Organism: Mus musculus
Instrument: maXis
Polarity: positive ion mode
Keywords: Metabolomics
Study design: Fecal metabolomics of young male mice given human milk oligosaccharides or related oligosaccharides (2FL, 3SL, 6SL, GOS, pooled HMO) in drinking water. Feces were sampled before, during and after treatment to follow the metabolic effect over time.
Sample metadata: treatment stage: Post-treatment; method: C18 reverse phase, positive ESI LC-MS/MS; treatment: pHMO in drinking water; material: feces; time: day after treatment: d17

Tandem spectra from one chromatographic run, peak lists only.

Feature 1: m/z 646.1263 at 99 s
156.0765  4 / 162.0542  16 / 164.0584  3 / 190.0518  6 / 208.0588  8 / 230.0437  15 / 231.0448  3 / 233.0228  2 / 264.0161  4 / 268.0388  7 / 269.0483  2 / 347.0573  4 / 349.0779  3 / 365.0701  6 / 377.0761  2 / 383.0843  3 / 385.1211  3 / 393.0647  38 / 394.0667  7 / 395.0779  6 / 409.0898  2 / 411.0771  62 / 412.0805  25 / 413.0924  4 / 419.0761  2 / 437.0826  36 / 438.0848  13 / 439.0722  100 / 440.0737  34 / 441.0766  6 / 453.0550  6 / 454.0560  2 / 457.0831  23 / 458.0834  10 / 475.0911  7 / 476.0923  2

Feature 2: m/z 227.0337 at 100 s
89.0368  4 / 116.0479  36 / 117.0530  4 / 118.0605  5 / 119.0495  4 / 134.0588  21 / 138.9644  5 / 144.0446  24 / 145.0463  6 / 148.0382  5 / 162.0545  100 / 163.0581  13 / 170.9978  9 / 172.0067  21 / 174.0232  20 / 174.9834  4 / 179.9953  5 / 184.0068  13 / 184.9693  4 / 186.9960  4 / 190.0175  17 / 192.0355  12 / 193.0372  8 / 196.9988  5 / 200.0000  8 / 202.0163  23 / 205.0049  4 / 206.0135  16 / 208.0284  7 / 209.0292  4 / 210.0430  9 / 216.0002  4 / 218.0128  9 / 220.0287  19 / 223.0159  6 / 224.0246  12

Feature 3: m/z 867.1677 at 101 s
245.1842  2 / 246.0064  3 / 264.0172  5 / 282.0284  8 / 283.0293  1 / 300.0387  1 / 453.0606  100 / 454.0632  22 / 455.0641  5 / 457.0583  1 / 471.0710  26 / 472.0742  5 / 473.0769  2

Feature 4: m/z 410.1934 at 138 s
86.1104  17 / 91.0523  13 / 96.0815  14 / 99.8673  14 / 100.0522  14 / 102.0948  14 / 109.0303  14 / 110.0709  23 / 112.8537  13 / 119.0487  18 / 120.0794  23 / 129.1560  13 / 130.0681  17 / 130.1044  20 / 136.0757  100 / 137.0788  21 / 152.0251  17 / 155.1144  37 / 183.1129  45 / 191.0978  14 / 200.1396  14 / 207.1059  14 / 213.1218  21 / 214.0826  18 / 229.1166  23 / 240.1502  14 / 278.9249  14 / 298.1058  26 / 300.0664  21 / 328.0929  14 / 351.1010  14 / 359.2411  15 / 370.8783  19 / 374.2127  15 / 390.2087  14 / 410.1922  14

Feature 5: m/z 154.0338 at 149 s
81.9593  6 / 89.0353  8 / 91.0552  3 / 101.0369  8 / 103.0572  4 / 104.0485  5 / 105.0567  2 / 106.0289  3 / 108.8436  4 / 113.9482  4 / 114.8902  3 / 117.0576  8 / 118.0634  4 / 119.0498  4 / 119.0700  3 / 120.0220  3 / 120.0394  3 / 122.0275  5 / 128.0486  100 / 129.0462  14 / 129.8709  3 / 130.0643  5 / 132.0422  5 / 133.0666  5 / 134.0545  3 / 134.9445  8 / 134.9814  4 / 137.0774  4 / 138.1642  4 / 139.9787  3 / 145.0513  7 / 146.0605  43 / 147.0611  4 / 154.0343  3

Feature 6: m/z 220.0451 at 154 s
77.0375  6 / 84.9632  4 / 91.0527  5 / 102.0458  4 / 107.0477  10 / 116.0555  6 / 117.0575  10 / 118.0644  18 / 119.0678  4 / 128.0490  55 / 129.0541  11 / 130.0626  8 / 132.0446  25 / 133.0463  6 / 146.0608  100 / 147.0630  12 / 169.9885  5 / 173.9980  4 / 174.0215  6 / 174.9830  5 / 179.9723  6 / 180.0273  4 / 181.9958  4 / 184.0066  59 / 185.0139  12 / 186.0204  9 / 192.0336  5 / 193.9877  4 / 200.0035  6 / 202.0182  66 / 203.0209  8 / 203.9804  5 / 204.0336  10 / 205.9888  5 / 206.9772  4 / 217.9869  6

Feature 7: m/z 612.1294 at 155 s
110.0694  2 / 136.0756  1 / 146.0586  4 / 147.0597  1 / 160.0908  1 / 163.0742  1 / 174.0544  4 / 186.0248  2 / 192.0654  2 / 200.1448  1 / 202.0203  2 / 204.0349  1 / 217.1181  1 / 220.0276  2 / 223.1503  1 / 230.0125  31 / 231.0157  5 / 238.0413  3 / 240.0548  2 / 248.0234  59 / 249.0256  6 / 250.0273  1 / 251.1465  2 / 257.0294  6 / 265.1083  1 / 266.0338  63 / 267.0386  10 / 268.0371  2 / 284.0444  7 / 335.0486  1 / 342.1711  2 / 421.0700  100 / 422.0742  20 / 423.0713  5 / 439.0801  23 / 440.0845  6

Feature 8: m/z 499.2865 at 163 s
85.0414  22 / 116.0684  22 / 129.0672  21 / 129.1013  50 / 138.0914  31 / 159.0872  28 / 159.1061  18 / 169.0946  20 / 170.0561  19 / 171.1493  20 / 173.1260  21 / 182.1265  24 / 183.1136  100 / 185.0980  19 / 200.1414  41 / 201.1234  22 / 203.1130  24 / 210.1248  27 / 211.1109  21 / 212.1089  20 / 215.1384  70 / 226.1205  20 / 228.1353  40 / 239.1507  20 / 240.1349  19 / 243.1368  20 / 254.1536  31 / 264.0441  22 / 267.1469  24 / 268.1306  22 / 285.1569  48 / 286.1448  20 / 322.1583  23 / 338.2183  22 / 366.2084  18 / 372.6919  21

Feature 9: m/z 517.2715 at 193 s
86.0981  22 / 102.0578  19 / 110.0690  29 / 112.0849  24 / 120.0789  47 / 129.1025  20 / 130.0618  17 / 136.0743  23 / 143.1184  26 / 157.1321  20 / 159.0895  16 / 159.1112  16 / 171.1107  22 / 173.0923  98 / 174.0957  16 / 177.0529  16 / 185.1288  23 / 187.1070  29 / 189.0899  15 / 197.1256  25 / 205.0867  15 / 206.1174  42 / 215.1397  16 / 217.0821  24 / 217.1335  20 / 219.1485  100 / 229.1191  22 / 230.1119  18 / 233.1304  15 / 247.1428  70 / 286.1401  15 / 300.1471  16 / 320.1243  17 / 357.2176  17 / 456.1847  16 / 469.2885  18

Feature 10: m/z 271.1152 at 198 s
57.0173  14 / 84.0436  11 / 84.0804  12 / 86.0939  9 / 96.0739  11 / 103.0653  11 / 105.0684  17 / 107.0491  10 / 110.9820  9 / 111.9811  10 / 115.0502  16 / 123.0440  9 / 123.0789  19 / 135.0817  9 / 145.0728  12 / 150.9853  11 / 151.0744  9 / 157.0617  9 / 162.1119  9 / 163.0371  10 / 164.0464  9 / 166.0717  9 / 176.1051  9 / 179.0334  10 / 181.1345  13 / 185.0280  9 / 191.0923  9 / 201.0252  13 / 202.0494  9 / 220.1655  13 / 223.1756  9 / 227.0636  9 / 233.0807  10 / 247.0133  11 / 264.0924  9 / 271.1137  100

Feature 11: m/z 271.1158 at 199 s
84.0804  13 / 93.0734  14 / 95.0574  15 / 105.0690  13 / 106.0634  12 / 107.0497  15 / 109.0822  16 / 117.0912  13 / 121.0994  13 / 123.0817  13 / 133.0654  31 / 143.0840  14 / 144.0552  14 / 145.1015  13 / 158.9999  14 / 166.0255  19 / 170.0507  13 / 171.1172  24 / 174.0641  12 / 185.0591  19 / 187.0820  12 / 187.1255  13 / 188.0636  24 / 191.0656  13 / 194.0384  20 / 197.0742  14 / 197.0937  13 / 207.0767  14 / 218.0695  14 / 225.0951  17 / 227.0260  14 / 229.0193  13 / 236.0643  12 / 241.9218  13 / 249.0639  13 / 271.1151  100

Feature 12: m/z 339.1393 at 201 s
105.0680  32 / 116.0719  43 / 120.0797  84 / 136.0071  55 / 143.1190  46 / 144.1232  34 / 154.0183  29 / 155.0061  32 / 155.0829  30 / 169.0633  38 / 170.0515  35 / 171.0788  54 / 172.0281  100 / 176.0697  31 / 187.0737  34 / 190.0382  59 / 205.0866  31 / 206.0498  29 / 217.0843  28 / 222.0999  56 / 228.1004  71 / 236.0989  37 / 244.0996  47 / 245.1055  70 / 253.0947  38 / 254.1080  40 / 258.0827  32 / 260.1049  37 / 265.0828  32 / 274.1076  35 / 293.0838  29 / 298.1112  40 / 311.0730  32 / 318.1061  30 / 319.0962  44 / 329.0839  34

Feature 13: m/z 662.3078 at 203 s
116.0732  12 / 120.0790  16 / 129.1023  23 / 173.1277  13 / 187.1463  19 / 188.0680  13 / 201.1213  15 / 213.1165  12 / 215.1382  17 / 227.1004  13 / 228.1340  14 / 229.1197  22 / 263.1380  12 / 271.1391  18 / 356.2324  12 / 398.2029  34 / 399.2034  24 / 400.1796  19 / 453.2116  24 / 454.2193  15 / 455.2283  37 / 456.2217  12 / 467.2211  18 / 497.2362  35 / 499.2529  34 / 500.2579  25 / 508.2458  12 / 520.2223  14 / 541.2607  35 / 564.2553  12 / 617.2803  61 / 618.2822  26 / 619.2737  15 / 625.2853  24 / 643.2952  19 / 662.3088  100

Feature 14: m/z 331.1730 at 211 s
96.0809  3 / 97.9870  4 / 103.0536  3 / 119.0859  4 / 125.0614  3 / 133.0667  3 / 145.1006  5 / 146.0620  3 / 147.1209  3 / 155.0378  3 / 156.0793  3 / 158.0605  3 / 158.0924  5 / 172.0896  3 / 191.0711  3 / 197.1061  3 / 206.1250  5 / 210.1065  3 / 212.0955  4 / 216.0744  3 / 219.0961  3 / 220.0328  3 / 225.0943  5 / 228.1017  3 / 228.7517  3 / 229.1793  3 / 234.0924  3 / 237.0977  3 / 259.1514  100 / 260.1564  20 / 265.0702  5 / 275.1578  4 / 276.0522  5 / 288.1003  3 / 315.0171  4 / 331.1725  66

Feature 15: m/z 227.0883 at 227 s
93.0733  12 / 106.0636  12 / 110.0727  12 / 121.0633  34 / 122.0332  29 / 125.0190  21 / 128.0130  14 / 135.0899  12 / 137.0581  100 / 138.8262  12 / 142.0229  13 / 153.0587  12 / 153.0907  12 / 156.9730  32 / 157.0391  12 / 160.9877  17 / 169.0243  13 / 179.0026  26 / 180.0070  22 / 183.0473  13 / 184.0058  13 / 184.9897  14 / 186.0224  15 / 187.0087  35 / 187.0737  25 / 197.0120  33 / 198.0195  12 / 199.0311  13 / 203.0037  15 / 204.0338  24 / 205.0173  37 / 211.0281  18 / 211.0662  15 / 219.0301  15 / 222.0387  19 / 223.0281  28

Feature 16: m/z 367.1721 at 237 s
87.0983  8 / 96.0912  12 / 105.0682  9 / 120.0807  10 / 131.0872  9 / 143.0839  8 / 158.1196  9 / 161.0561  8 / 176.1207  9 / 189.0611  10 / 194.0992  11 / 202.0417  10 / 207.1153  8 / 209.0959  9 / 228.1234  8 / 231.0476  9 / 234.0670  8 / 243.0826  9 / 248.0458  8 / 257.0750  10 / 259.0387  16 / 262.0606  9 / 263.0741  9 / 266.1865  10 / 277.0469  9 / 279.0620  9 / 287.0347  18 / 288.0376  15 / 291.0629  24 / 292.0637  10 / 307.0626  10 / 308.0642  8 / 319.0591  16 / 322.1768  10 / 323.0904  20 / 367.1714  100

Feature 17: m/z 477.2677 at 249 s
116.0694  5 / 120.0798  4 / 135.0766  3 / 147.1164  3 / 156.0746  3 / 157.1063  3 / 160.1157  3 / 162.0569  3 / 173.0580  3 / 180.1013  4 / 187.1423  5 / 211.0617  6 / 212.0692  3 / 215.1382  3 / 228.0526  7 / 229.0757  5 / 247.0836  6 / 260.1461  3 / 263.1302  3 / 267.1268  3 / 271.1285  3 / 272.0385  3 / 273.0410  3 / 319.1843  3 / 347.1978  3 / 351.1812  7 / 369.1937  6 / 397.2416  3 / 405.2456  92 / 406.2476  24 / 407.2525  4 / 415.2370  3 / 434.1593  3 / 463.1573  3 / 475.2814  4 / 477.2657  100

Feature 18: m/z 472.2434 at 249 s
110.0719  20 / 120.0795  17 / 157.0777  12 / 167.0730  12 / 177.0565  12 / 180.1020  100 / 181.0486  11 / 181.1058  25 / 199.1849  13 / 211.0635  18 / 227.1456  11 / 229.0742  16 / 235.0973  11 / 245.1262  11 / 247.0824  22 / 251.0941  14 / 253.1066  13 / 259.0944  10 / 269.1060  16 / 287.1159  12 / 303.1733  26 / 331.1557  13 / 333.1719  27 / 334.1826  11 / 347.1648  16 / 349.1661  14 / 351.1822  99 / 352.1887  22 / 367.1769  15 / 369.1932  53 / 387.2021  18 / 431.1365  11 / 433.1577  31 / 435.2845  11 / 451.1674  41 / 469.3144  14

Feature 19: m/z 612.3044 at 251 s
107.0836  1 / 116.0701  1 / 120.0797  2 / 137.0579  1 / 158.1396  2 / 180.1002  1 / 202.0820  1 / 209.0828  1 / 210.0736  1 / 220.1327  1 / 229.1263  1 / 229.1595  1 / 234.1503  2 / 256.1790  1 / 264.1352  1 / 267.1410  1 / 311.1740  1 / 312.1791  1 / 321.1541  1 / 323.1209  1 / 323.1583  1 / 325.1524  1 / 344.1720  1 / 365.1474  5 / 365.2068  1 / 366.1534  3 / 367.1584  2 / 369.0670  1 / 446.2321  1 / 488.2181  1 / 490.2303  2 / 491.2408  3 / 492.2448  1 / 609.3528  1 / 610.3471  3 / 612.3042  100

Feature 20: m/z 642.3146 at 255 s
86.0955  7 / 98.0576  4 / 116.0700  5 / 120.0803  6 / 132.1072  4 / 143.0813  6 / 149.0564  4 / 151.0826  5 / 177.0504  7 / 178.1366  4 / 181.0484  6 / 211.0679  5 / 213.0873  5 / 215.1364  8 / 270.1092  4 / 289.1779  4 / 310.1755  6 / 316.1414  4 / 321.1711  5 / 364.1799  5 / 374.0544  4 / 384.1870  4 / 398.2073  7 / 403.2186  4 / 433.1632  6 / 446.1753  6 / 449.1102  4 / 469.2356  4 / 493.2665  4 / 544.2481  4 / 547.3843  8 / 548.3870  5 / 566.3867  5 / 612.4356  4 / 640.3978  5 / 642.3116  100

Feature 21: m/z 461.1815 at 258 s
120.0814  34 / 130.0640  28 / 136.0634  29 / 137.0597  44 / 138.0938  24 / 145.1001  28 / 159.1140  20 / 167.0683  20 / 177.0559  46 / 192.0642  19 / 209.1244  19 / 285.1218  21 / 287.1797  22 / 298.0717  20 / 304.1912  36 / 308.1011  22 / 314.1024  34 / 323.0911  22 / 336.1121  25 / 337.1139  23 / 341.1263  24 / 353.1132  19 / 359.1367  21 / 364.1352  44 / 372.1545  28 / 373.1471  25 / 377.1346  19 / 384.1464  35 / 387.2353  20 / 390.1489  22 / 393.1582  23 / 394.1530  35 / 402.1360  22 / 459.1511  20 / 459.2827  61 / 461.1815  100

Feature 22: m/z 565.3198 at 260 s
137.0588  16 / 138.0608  8 / 145.0316  14 / 151.0716  9 / 161.0602  9 / 167.0675  8 / 177.0535  19 / 187.0706  10 / 190.0488  9 / 191.0677  13 / 199.1779  8 / 213.1577  9 / 219.0688  9 / 229.1539  8 / 250.1415  14 / 250.1628  15 / 259.1075  20 / 261.1250  10 / 263.1365  15 / 267.0948  8 / 267.1681  11 / 284.1946  9 / 289.1011  11 / 309.1951  13 / 311.1770  8 / 312.1980  13 / 335.1461  10 / 342.2379  8 / 415.2262  10 / 470.2845  22 / 489.3192  9 / 493.2986  66 / 494.3025  15 / 523.1732  9 / 563.3483  41 / 565.3193  100

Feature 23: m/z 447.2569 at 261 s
88.0234  3 / 110.0725  2 / 116.0692  3 / 121.1015  2 / 123.0793  3 / 133.0990  4 / 134.0244  4 / 135.1155  3 / 136.0604  2 / 143.0834  2 / 145.0269  3 / 149.1001  2 / 167.0656  3 / 173.0947  2 / 177.0564  3 / 207.1219  3 / 216.0985  2 / 223.1275  3 / 253.1571  2 / 259.1398  2 / 259.1475  3 / 277.1140  2 / 279.2286  2 / 287.1554  3 / 293.2105  4 / 317.1898  3 / 326.1076  2 / 333.1761  2 / 351.1794  3 / 365.1458  2 / 375.2341  100 / 376.2349  23 / 376.2979  2 / 395.2892  2 / 445.2545  3 / 447.2572  68

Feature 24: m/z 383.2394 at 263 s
85.0692  16 / 95.0474  15 / 97.0661  12 / 107.0826  20 / 117.0694  14 / 120.0783  25 / 121.0672  21 / 125.0565  14 / 135.1243  12 / 168.0946  18 / 172.0783  12 / 177.0662  24 / 180.0987  13 / 182.0716  13 / 195.0750  14 / 199.0753  12 / 215.1701  12 / 222.1039  14 / 230.0638  14 / 240.0141  12 / 241.0758  20 / 247.0868  18 / 258.0881  14 / 273.1819  12 / 295.1957  12 / 301.2204  21 / 303.1037  15 / 303.2022  13 / 318.1830  14 / 325.0720  14 / 331.0985  15 / 331.2179  15 / 336.1687  13 / 381.2210  70 / 381.2578  36 / 383.2380  100

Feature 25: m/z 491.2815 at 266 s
84.0820  6 / 86.0955  3 / 109.1030  2 / 116.0696  3 / 121.1000  3 / 128.1082  3 / 147.1173  2 / 151.0728  3 / 161.0616  3 / 169.0934  3 / 171.0836  2 / 185.0965  2 / 237.1555  2 / 241.0778  3 / 247.0851  3 / 255.1676  3 / 261.0982  3 / 270.0825  3 / 271.1158  3 / 333.1744  4 / 346.2410  2 / 351.1871  6 / 352.1873  3 / 361.2156  3 / 369.1905  3 / 370.1984  2 / 387.2101  2 / 406.2431  2 / 419.2610  76 / 420.2643  17 / 421.2670  4 / 433.2753  6 / 473.2882  3 / 475.2993  2 / 489.2246  2 / 491.2816  100

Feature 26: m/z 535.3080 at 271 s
122.0778  2 / 141.0932  2 / 142.9419  3 / 166.0611  3 / 175.1178  3 / 177.0537  5 / 193.1170  3 / 203.1026  3 / 206.1204  2 / 209.1062  3 / 220.1325  3 / 221.0870  3 / 239.0922  3 / 254.7870  3 / 281.0935  3 / 295.1841  3 / 321.1094  4 / 341.1578  3 / 351.1981  2 / 367.1140  2 / 367.1676  3 / 411.2532  2 / 412.2526  4 / 417.1935  3 / 463.2857  52 / 464.2879  15 / 465.2906  2 / 481.2456  4 / 493.1637  2 / 497.3067  3 / 532.2054  3 / 532.3591  2 / 533.1994  3 / 533.3079  3 / 533.3621  8 / 535.3077  100

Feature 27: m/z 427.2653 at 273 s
95.0863  6 / 107.0498  11 / 109.0642  7 / 110.0705  9 / 121.1023  6 / 127.0498  6 / 130.0837  6 / 137.0616  10 / 146.0269  6 / 147.1153  10 / 149.1309  7 / 157.0998  6 / 173.1284  6 / 185.1359  7 / 191.1111  7 / 207.1339  7 / 209.1331  8 / 219.1380  9 / 220.1324  6 / 225.1603  6 / 239.1827  7 / 251.1444  10 / 261.1762  7 / 299.1953  6 / 310.2196  6 / 319.2329  6 / 333.2061  6 / 337.0906  6 / 353.0985  6 / 353.2514  6 / 371.2480  8 / 406.3062  6 / 409.2138  6 / 425.2467  8 / 425.2863  6 / 427.2646  100

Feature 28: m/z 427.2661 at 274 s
107.0472  12 / 120.0832  14 / 121.1011  14 / 137.0591  21 / 145.0284  19 / 147.1180  16 / 149.0564  12 / 155.0816  18 / 173.0944  11 / 173.1331  16 / 175.1147  13 / 193.1198  11 / 197.1285  13 / 199.1467  13 / 201.1601  11 / 205.0878  10 / 207.1355  11 / 211.1467  12 / 213.1598  11 / 235.1443  11 / 237.1597  13 / 249.1951  11 / 255.1679  10 / 260.1042  10 / 266.0888  12 / 269.1924  12 / 270.1995  12 / 301.2172  11 / 304.1223  10 / 331.2202  10 / 353.2442  26 / 371.2511  17 / 391.2257  11 / 411.2893  10 / 425.2487  19 / 427.2615  100

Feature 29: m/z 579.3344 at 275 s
135.1151  4 / 149.0606  3 / 161.1258  3 / 163.0381  3 / 167.0714  4 / 187.1099  3 / 194.0519  3 / 197.0560  3 / 215.1079  4 / 219.0778  3 / 244.1558  3 / 247.1282  3 / 253.1405  4 / 261.1986  3 / 312.0921  3 / 327.0956  3 / 333.1456  3 / 387.1236  3 / 400.0235  3 / 405.2971  3 / 437.2438  4 / 437.3145  3 / 497.2850  4 / 507.3115  36 / 508.3135  17 / 509.2999  3 / 521.3228  5 / 522.1647  3 / 522.3267  3 / 576.3220  3 / 576.3483  3 / 577.2523  4 / 577.3336  6 / 577.3542  5 / 577.4129  3 / 579.3335  100

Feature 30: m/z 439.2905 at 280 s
103.0726  24 / 117.0339  27 / 131.0705  65 / 133.0269  19 / 137.0592  55 / 138.0634  19 / 145.0267  43 / 145.1017  16 / 161.0579  17 / 177.0540  100 / 187.0430  15 / 187.1145  18 / 196.1374  14 / 211.0784  13 / 213.1679  17 / 227.1127  20 / 247.1195  16 / 250.1462  14 / 261.1136  30 / 267.1706  17 / 283.1837  15 / 290.0578  13 / 293.1475  17 / 308.0680  77 / 309.0717  17 / 325.1028  17 / 326.1080  13 / 335.2167  16 / 342.2238  16 / 351.0848  59 / 361.1722  13 / 371.2099  25 / 421.1215  13 / 437.1560  18 / 437.2144  19 / 437.2993  17
